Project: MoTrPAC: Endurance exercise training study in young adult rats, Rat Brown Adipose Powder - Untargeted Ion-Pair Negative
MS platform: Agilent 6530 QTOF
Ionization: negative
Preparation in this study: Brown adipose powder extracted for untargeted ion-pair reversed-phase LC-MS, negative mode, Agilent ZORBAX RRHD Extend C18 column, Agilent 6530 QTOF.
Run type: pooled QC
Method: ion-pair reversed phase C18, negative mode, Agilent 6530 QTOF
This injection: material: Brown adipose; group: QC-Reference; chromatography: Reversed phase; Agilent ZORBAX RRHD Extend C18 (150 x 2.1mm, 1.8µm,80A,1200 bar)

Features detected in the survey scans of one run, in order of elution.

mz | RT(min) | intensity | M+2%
387.027 | 2.57 | 4.6e3 | -
720.973 | 2.57 | 3.3e3 | -
632.957 | 2.57 | 3.1e3 | -
390.860 | 2.57 | 2.9e3 | -
610.908 | 2.57 | 2.9e3 | -
680.959 | 2.57 | 2.8e3 | -
632.883 | 2.57 | 2.5e3 | -
692.912 | 2.57 | 2.3e3 | -
627.016 | 2.57 | 2.2e3 | -
572.944 | 2.57 | 2.1e3 | -
512.930 | 2.57 | 2.0e3 | -
538.998 | 2.59 | 7.5e3 | -
434.951 | 2.59 | 6.0e3 | -
574.949 | 2.59 | 5.8e3 | -
318.976 | 2.59 | 5.2e3 | -
592.938 | 2.59 | 3.6e3 | -
616.926 | 2.59 | 3.4e3 | -
412.933 | 2.59 | 3.2e3 | -
552.886 | 2.59 | 3.0e3 | -
714.955 | 2.59 | 2.9e3 | -
364.000 | 2.59 | 2.7e3 | -
550.888 | 2.59 | 2.6e3 | -
446.002 | 2.59 | 2.4e3 | -
703.002 | 2.59 | 2.4e3 | -
734.928 | 2.59 | 2.3e3 | -
638.973 | 2.61 | 6.0e3 | 54
598.957 | 2.61 | 4.4e3 | -
510.935 | 2.61 | 4.2e3 | -
580.985 | 2.61 | 4.1e3 | -
378.905 | 2.61 | 4.0e3 | -
492.947 | 2.61 | 3.7e3 | -
532.924 | 2.61 | 3.1e3 | -
374.925 | 2.61 | 2.7e3 | -
270.942 | 2.61 | 2.5e3 | -
231.979 | 2.61 | 2.2e3 | -
572.837 | 2.61 | 2.1e3 | -
532.977 | 2.61 | 2.1e3 | -
634.892 | 2.61 | 2.1e3 | -
464.015 | 2.61 | 2.0e3 | -
482.982 | 2.62 | 5.8e3 | -
296.900 | 2.62 | 5.0e3 | -
576.940 | 2.62 | 4.6e3 | 49
394.962 | 2.62 | 4.6e3 | -
505.000 | 2.62 | 4.2e3 | -
494.937 | 2.62 | 3.7e3 | -
658.942 | 2.62 | 3.2e3 | -
557.972 | 2.62 | 2.9e3 | -
674.940 | 2.62 | 2.7e3 | 63
550.954 | 2.62 | 2.6e3 | -
536.909 | 2.62 | 2.6e3 | -
475.970 | 2.62 | 2.4e3 | -
740.932 | 2.62 | 2.3e3 | -
460.909 | 2.62 | 2.2e3 | -
560.965 | 2.62 | 2.2e3 | -
398.874 | 2.62 | 2.1e3 | -
490.834 | 2.62 | 2.1e3 | -
556.871 | 2.62 | 2.1e3 | -
596.952 | 2.62 | 2.1e3 | -
608.911 | 2.62 | 2.0e3 | -
554.873 | 2.64 | 3.5e3 | -
452.921 | 2.64 | 2.9e3 | -
512.936 | 2.64 | 2.7e3 | -
732.932 | 2.64 | 2.6e3 | -
210.922 | 2.64 | 2.6e3 | -
722.969 | 2.64 | 2.5e3 | -
564.984 | 2.64 | 2.3e3 | -
517.963 | 2.64 | 2.2e3 | -
478.974 | 2.64 | 2.1e3 | -
955.970 | 2.66 | 8.4e3 | -
498.983 | 2.66 | 6.3e3 | -
558.966 | 2.66 | 5.5e3 | -
249.978 | 2.66 | 5.0e3 | -
534.921 | 2.66 | 4.2e3 | -
119.036 | 2.66 | 3.3e3 | -
472.864 | 2.66 | 3.0e3 | -
614.923 | 2.66 | 2.9e3 | -
352.946 | 2.66 | 2.9e3 | -
636.875 | 2.66 | 2.7e3 | -
436.946 | 2.66 | 2.7e3 | -
600.952 | 2.66 | 2.3e3 | -
474.860 | 2.66 | 2.3e3 | -
575.948 | 2.66 | 2.2e3 | -
696.916 | 2.66 | 2.1e3 | -
478.880 | 2.66 | 2.1e3 | -
230.872 | 2.66 | 2.1e3 | -
656.950 | 2.67 | 3.8e3 | -
396.876 | 2.67 | 3.1e3 | -
450.920 | 2.67 | 2.8e3 | -
370.918 | 2.67 | 2.6e3 | -
452.917 | 2.67 | 2.4e3 | -
396.977 | 2.67 | 2.4e3 | -
738.944 | 2.67 | 2.3e3 | -
314.873 | 2.69 | 2.9e3 | -
438.972 | 2.69 | 2.1e3 | -
650.925 | 2.69 | 2.1e3 | -
450.924 | 2.72 | 2.6e3 | -
440.967 | 2.74 | 2.7e3 | -
982.007 | 2.79 | 2.5e3 | -
174.993 | 2.82 | 2.4e3 | -
256.995 | 2.82 | 2.2e3 | -
574.953 | 2.91 | 2.3e3 | -
294.915 | 2.94 | 2.0e3 | -
409.007 | 2.96 | 2.7e3 | -
358.953 | 2.96 | 2.3e3 | -
305.023 | 2.97 | 8.9e3 | -
287.050 | 2.99 | 4.4e3 | -
211.064 | 3.01 | 3.2e3 | -
245.001 | 3.01 | 2.4e3 | -
369.053 | 3.02 | 2.9e3 | -
212.915 | 3.02 | 2.5e3 | -
307.019 | 3.02 | 2.3e3 | -
304.939 | 3.02 | 2.0e3 | -
327.005 | 3.04 | 4.3e3 | -
276.942 | 3.09 | 4.4e3 | -
358.948 | 3.11 | 3.1e3 | -
296.096 | 3.11 | 2.3e3 | -
452.910 | 3.12 | 2.3e3 | -
378.907 | 3.16 | 2.6e3 | -
258.991 | 3.16 | 2.4e3 | -
214.859 | 3.16 | 2.2e3 | -
650.928 | 3.16 | 2.0e3 | -
367.913 | 3.19 | 2.7e3 | -
658.945 | 3.21 | 2.4e3 | -
454.908 | 3.21 | 2.1e3 | -
376.921 | 3.22 | 2.4e3 | -
532.920 | 3.22 | 2.1e3 | -
238.970 | 3.22 | 2.1e3 | -
574.950 | 3.24 | 3.9e3 | -
199.851 | 3.24 | 2.9e3 | -
522.967 | 3.26 | 2.8e3 | -
374.925 | 3.26 | 2.2e3 | -
616.929 | 3.27 | 2.4e3 | -
234.865 | 3.29 | 3.5e3 | -
352.948 | 3.31 | 3.2e3 | -
536.911 | 3.31 | 2.4e3 | -
175.962 | 3.31 | 2.1e3 | -
205.847 | 3.31 | 2.0e3 | -
334.977 | 3.32 | 4.0e3 | -
598.957 | 3.32 | 3.5e3 | -
490.831 | 3.32 | 2.1e3 | -
554.868 | 3.32 | 2.1e3 | -
446.904 | 3.34 | 2.1e3 | -
452.915 | 3.37 | 3.1e3 | -
349.939 | 3.37 | 2.1e3 | -
370.919 | 3.39 | 2.9e3 | -
531.918 | 3.39 | 2.4e3 | -
159.940 | 3.39 | 2.3e3 | -
238.970 | 3.39 | 2.2e3 | -
393.967 | 3.39 | 2.1e3 | -
618.923 | 3.39 | 2.1e3 | -
176.988 | 3.41 | 2.8e3 | -
502.939 | 3.41 | 2.5e3 | -
540.971 | 3.41 | 2.3e3 | -
656.948 | 3.42 | 2.2e3 | -
202.988 | 3.44 | 3.2e3 | -
127.002 | 3.46 | 2.3e3 | -
232.869 | 3.51 | 8.1e3 | -
516.955 | 3.51 | 5.6e3 | -
347.947 | 3.51 | 3.9e3 | -
536.919 | 3.51 | 2.2e3 | -
472.866 | 3.52 | 2.7e3 | -
610.903 | 3.52 | 2.3e3 | -
340.995 | 3.54 | 5.9e3 | -
314.873 | 3.54 | 3.0e3 | -
390.965 | 3.54 | 2.2e3 | -
358.962 | 3.54 | 2.0e3 | -
447.921 | 3.56 | 3.9e3 | -
118.927 | 3.56 | 3.4e3 | -
251.975 | 3.56 | 3.1e3 | -
534.925 | 3.56 | 3.1e3 | -
376.917 | 3.56 | 2.0e3 | -
390.861 | 3.57 | 2.8e3 | -
611.924 | 3.57 | 2.3e3 | -
658.938 | 3.57 | 2.1e3 | -
422.997 | 3.59 | 6.8e3 | -
440.966 | 3.59 | 3.9e3 | -
511.951 | 3.59 | 3.5e3 | -
436.948 | 3.59 | 2.6e3 | -
554.877 | 3.59 | 2.3e3 | -
512.932 | 3.59 | 2.1e3 | -
267.935 | 3.61 | 5.8e3 | -
416.979 | 3.61 | 5.4e3 | -
368.923 | 3.61 | 3.9e3 | -
465.014 | 3.61 | 2.5e3 | -
450.922 | 3.61 | 2.4e3 | -
610.912 | 3.61 | 2.2e3 | -
634.881 | 3.61 | 2.2e3 | -
656.947 | 3.61 | 2.1e3 | -
349.077 | 3.62 | 4.9e3 | -
529.923 | 3.62 | 3.8e3 | -
476.964 | 3.62 | 3.3e3 | -
505.000 | 3.62 | 3.3e3 | -
435.964 | 3.62 | 3.1e3 | -
507.066 | 3.62 | 2.5e3 | -
383.013 | 3.62 | 2.5e3 | -
616.933 | 3.62 | 2.4e3 | -
578.933 | 3.62 | 2.0e3 | -
425.064 | 3.64 | 4.5e3 | -
443.035 | 3.64 | 4.3e3 | -
449.915 | 3.64 | 2.1e3 | -
